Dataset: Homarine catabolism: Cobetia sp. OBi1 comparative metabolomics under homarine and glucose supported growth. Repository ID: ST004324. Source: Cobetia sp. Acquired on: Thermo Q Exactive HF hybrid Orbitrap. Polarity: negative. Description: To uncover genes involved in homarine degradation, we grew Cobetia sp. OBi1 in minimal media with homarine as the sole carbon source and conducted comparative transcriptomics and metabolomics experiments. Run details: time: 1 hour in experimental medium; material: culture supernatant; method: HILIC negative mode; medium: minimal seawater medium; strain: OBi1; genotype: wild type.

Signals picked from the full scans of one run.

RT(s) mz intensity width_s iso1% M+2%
1221 188.939 1.5e5 67 - -
1221 82.960 1.1e5 23 - -
1221 139.937 6.7e4 8 - -
1221 168.041 1.2e5 29 - -
1221 196.935 1.0e5 58 - -
1221 88.039 7.6e4 17 - -
1221 207.089 7.5e4 9 - -
1221 75.993 7.0e4 9 - -
1221 117.928 5.2e4 9 - -
1222 132.984 7.9e4 51 - -
1223 61.115 2.3e5 25 - -
1223 241.085 8.5e4 10 - -
1224 115.076 2.5e5 119 - -
1224 157.086 6.6e4 9 - -
1225 93.020 9.1e4 19 - -
1226 96.969 1.3e5 47 - -
1226 196.063 9.2e4 38 - -
1226 237.125 8.3e4 8 - -
1227 111.936 7.6e4 26 - -
1228 124.032 5.4e4 9 - -
1229 152.035 6.5e4 9 - -
1230 180.041 7.4e4 7 - -
1230 112.985 7.2e4 21 - -
1230 125.071 7.1e4 24 - -
1231 140.965 2.0e5 172 - -
1231 158.016 1.4e5 18 - -
1231 312.902 9.5e4 12 - -
1231 146.024 7.8e4 7 - -
1232 242.105 6.4e4 6 - -
1232 96.019 6.4e4 6 - -
1233 113.035 2.8e5 59 - -
1233 159.011 1.1e5 62 - -
1233 311.170 7.9e4 21 - -
1233 118.941 7.5e4 17 - -
1233 394.850 7.3e4 8 - -
1233 235.122 7.0e4 25 - -
1234 182.057 8.3e4 14 - -
1234 112.014 6.2e4 6 - -
1235 108.056 1.9e5 19 - -
1235 220.084 8.2e4 11 - -
1235 136.014 6.0e4 7 - -
1236 99.008 7.8e4 20 - -
1237 61.036 7.5e4 8 - -
1237 117.045 7.7e4 33 - -
1237 170.047 6.9e4 24 - -
1237 156.041 6.8e4 7 - -
1238 154.947 6.6e4 41 - -
1238 214.934 5.3e4 9 - -
1239 115.050 1.0e5 59 - -
1239 123.030 8.8e4 22 - -
1239 230.069 7.1e4 8 - -
1239 182.047 6.5e4 8 - -
1239 293.177 5.5e4 4 - -
1239 184.968 4.8e4 11 - -
1240 406.903 9.0e4 39 - -
1241 61.001 2.6e5 4 - -
1241 89.013 2.3e5 12 - -
1241 149.035 9.4e4 21 - -
1241 211.074 8.4e4 29 - -
1241 126.019 6.4e4 13 - -
1241 188.094 6.3e4 8 - -
1242 103.039 7.1e4 17 - -
1242 75.993 7.0e4 9 - -
1242 172.071 5.9e4 8 - -
1243 240.089 9.1e4 19 - -
1244 256.237 9.4e4 51 - -
1244 136.014 7.8e4 10 - -
1244 137.054 7.7e4 32 - -
1245 198.023 7.9e4 41 - -
1246 123.030 6.3e4 9 - -
1247 207.089 1.0e5 17 - -
1247 95.060 7.3e4 13 - -
1247 96.044 6.8e4 13 - -
1247 96.019 6.7e4 8 - -
1247 121.059 6.1e4 16 - -
1247 85.003 5.5e4 6 - -
1248 94.040 8.9e4 60 - -
1248 159.011 8.3e4 11 - -
1248 220.084 7.2e4 8 - -
1248 189.041 7.0e4 24 - -
1249 144.975 9.6e4 62 - -
1249 229.085 7.0e4 12 - -
1249 139.937 6.4e4 8 - -
1249 288.887 6.3e4 8 - -
1250 235.122 7.8e4 7 - -
1251 117.020 1.6e5 13 - -
1251 185.046 8.4e4 39 - -
1251 123.039 7.8e4 40 - -
1251 119.044 7.7e4 9 - -
1251 181.073 7.3e4 26 - -
1251 143.071 7.2e4 15 - -
1251 113.024 7.0e4 39 - -
1251 92.013 5.9e4 13 - -
1251 178.073 5.5e4 10 - -
1252 61.036 7.8e4 7 - -
1252 325.185 6.4e4 9 - -
1252 132.039 6.1e4 23 - -
1253 127.014 7.9e4 32 - -
1253 267.100 7.5e4 8 - -
1253 234.100 6.2e4 9 - -
1254 88.039 7.1e4 14 - -
1254 284.268 6.3e4 22 - -
1256 167.057 8.5e4 30 - -
1256 283.630 7.3e4 66 - -
1256 188.094 6.7e4 22 - -
1257 147.056 1.0e5 24 - -
1257 61.009 9.4e4 23 - -
1257 192.078 9.2e4 25 - -
1257 226.074 7.8e4 23 - -
1259 102.019 6.0e4 32 - -
1261 244.905 7.5e4 18 - -
1262 156.041 9.2e4 40 - -
1263 138.030 2.3e5 8 - -
1263 94.004 1.9e5 9 - -
1263 117.019 1.6e5 11 - -
1263 232.084 1.1e5 11 - -
1263 176.083 1.1e5 99 - -
1263 99.055 8.1e4 35 - -
1263 155.046 7.5e4 35 - -
1263 244.084 7.1e4 18 - -
1263 194.057 5.9e4 10 - -
1263 152.082 5.1e4 7 - -
1264 76.987 2.4e5 7 - -
1264 156.908 1.7e5 24 - -
1264 61.027 1.1e5 9 - -
1264 93.019 1.0e5 9 - -
1264 96.019 8.7e4 13 - -
1264 82.960 8.6e4 82 - -
1264 124.039 7.8e4 7 - -
1264 112.051 6.9e4 6 - -
1264 235.122 6.9e4 8 - -
1264 153.066 6.2e4 7 - -
1265 181.073 9.9e4 12 - -
1265 215.057 7.7e4 12 - -
1265 154.947 7.4e4 6 - -
1265 97.003 6.8e4 28 - -
1265 118.941 6.1e4 25 - -
1265 180.041 5.9e4 4 - -
1266 124.030 6.7e4 37 - -
1267 164.939 8.3e4 18 - -
1267 112.014 8.1e4 8 - -
1268 223.074 5.9e4 8 - -
1268 168.961 7.4e4 20 - -
1268 160.909 5.9e4 13 - -
1268 325.185 5.0e4 12 - -
1269 227.116 1.1e5 112 - -
1269 346.878 8.5e4 24 - -
1270 115.039 2.6e5 193 - -
1270 107.037 9.1e4 10 - -
1270 311.169 8.6e4 24 - -
1270 143.071 7.8e4 21 - -
1270 170.047 7.4e4 18 - -
1271 76.990 1.0e5 11 - -
1271 214.934 6.1e4 8 - -
1272 157.011 2.0e5 93 - -
1272 142.040 1.6e5 15 - -
1272 243.100 1.1e5 45 - -
1272 61.027 1.1e5 45 - -
1272 152.035 7.9e4 15 - -
1272 115.003 7.8e4 20 - -
1272 217.085 5.4e4 8 - -
1273 61.001 3.6e5 9 - -
1273 232.084 1.4e5 41 - -
1273 185.046 9.8e4 14 - -
1273 194.952 9.6e4 12 - -
1273 240.089 7.6e4 19 - -
1274 116.024 4.3e5 6 - -
1274 146.035 4.0e5 8 - -
1274 166.062 3.1e5 10 - -
1274 216.089 3.0e5 6 - -
1274 172.062 2.8e5 16 - -
1274 117.020 2.0e5 8 - -
1274 110.024 1.6e5 35 - -
1274 155.036 1.2e5 45 - -
1274 119.035 1.2e5 14 - -
1274 117.045 1.2e5 21 - -
1274 218.068 1.2e5 45 - -
1274 143.036 1.1e5 18 - -
1274 79.029 1.1e5 23 - -
1274 123.030 1.1e5 39 - -
1274 219.089 1.1e5 44 - -
1274 211.074 9.7e4 26 - -
1274 253.085 9.5e4 9 - -
1274 68.024 8.6e4 11 - -
1274 112.051 8.6e4 10 - -
1274 230.069 8.6e4 21 - -
1274 75.993 6.2e4 26 - -
1275 133.040 3.2e5 20 - -
1275 61.115 2.6e5 24 - -
1275 183.067 1.6e5 23 - -
1275 226.074 1.2e5 15 - -
1275 149.035 1.1e5 57 - -
1275 220.084 1.0e5 33 - -
1275 229.085 9.2e4 18 - -
1275 239.105 8.8e4 8 - -
1275 215.069 8.6e4 7 - -
1275 218.105 8.3e4 8 - -
1275 135.038 8.0e4 37 - -
1276 113.023 1.1e5 12 - -
1276 165.019 1.0e5 65 - -
